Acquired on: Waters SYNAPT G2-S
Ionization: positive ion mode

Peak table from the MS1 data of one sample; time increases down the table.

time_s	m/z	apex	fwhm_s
166	133.101	7.3e2	14
166	147.059	6.1e2	5
166	298.148	5.5e2	14
166	106.028	5.3e2	30
166	326.037	5.3e2	7
166	181.122	5.0e2	13
166	164.106	4.9e2	12
168	359.122	1.0e3	7
168	255.134	9.9e2	10
168	197.092	4.9e2	14
168	387.123	4.7e2	12
169	175.123	2.5e3	22
169	126.022	1.6e3	44
169	135.055	1.5e3	23
169	148.112	1.2e3	20
169	166.086	1.0e3	16
171	126.066	2.6e3	8
171	177.102	1.5e3	15
171	175.071	9.0e2	8
171	224.128	6.7e2	13
171	258.109	4.7e2	7
172	252.159	2.4e3	8
172	109.065	1.7e3	8
172	177.127	8.8e2	13
172	184.097	8.3e2	13
172	307.123	6.6e2	5
173	181.061	1.4e3	24
173	761.209	4.8e2	7
174	132.138	8.3e2	5
174	448.093	7.5e2	25
174	132.102	6.2e2	4
175	180.102	2.2e3	5
175	208.096	1.4e3	7
175	158.060	7.4e2	10
176	108.044	5.7e2	20
176	739.565	5.4e2	14
177	709.070	4.6e2	22
178	233.091	2.2e3	15
178	495.061	7.4e2	21
180	603.062	9.8e2	15
180	161.136	8.6e2	27
181	126.055	1.6e3	10
181	714.063	1.4e3	21
181	500.053	7.9e2	19
181	389.056	7.7e2	23
181	486.508	5.6e2	10
181	794.568	4.7e2	15
182	554.054	1.5e3	19
182	551.058	9.6e2	18
182	308.103	8.9e2	17
182	339.047	7.5e2	20
182	389.052	6.8e2	18
183	607.058	1.9e3	20
183	450.046	1.1e3	21
183	216.122	1.1e3	9
183	140.107	8.0e2	5
183	311.547	7.0e2	11
183	418.552	5.9e2	14
184	606.059	1.8e3	20
184	471.554	1.1e3	19
184	177.043	8.2e2	16
185	150.077	2.3e3	11
185	713.063	1.6e3	21
185	195.112	1.4e3	10
185	342.043	1.4e3	15
185	285.046	9.1e2	23
185	550.060	6.7e2	16
185	312.546	6.7e2	11
185	556.051	6.1e2	20
185	287.043	6.0e2	22
185	449.047	4.6e2	20
186	715.061	1.3e3	21
186	472.553	1.1e3	20
186	710.065	7.5e2	15
186	555.052	7.0e2	19
186	817.073	5.1e2	20
186	398.252	5.0e2	8
186	688.197	5.0e2	25
186	505.046	4.8e2	21
187	605.060	2.1e3	20
187	393.049	1.8e3	24
187	391.052	1.7e3	22
187	442.058	1.3e3	23
187	821.067	1.2e3	9
187	712.065	1.2e3	20
187	179.040	1.0e3	20
187	443.056	6.5e2	6
187	660.064	6.2e2	11
187	125.079	5.8e2	9
188	473.551	1.1e3	16
188	823.064	1.0e3	4
188	604.061	9.4e2	17
188	283.050	7.8e2	20
188	579.558	5.4e2	7
189	336.052	1.9e3	22
189	552.057	1.5e3	22
189	553.055	1.4e3	18
189	395.046	1.0e3	21
189	474.550	8.8e2	12
189	419.550	6.4e2	11
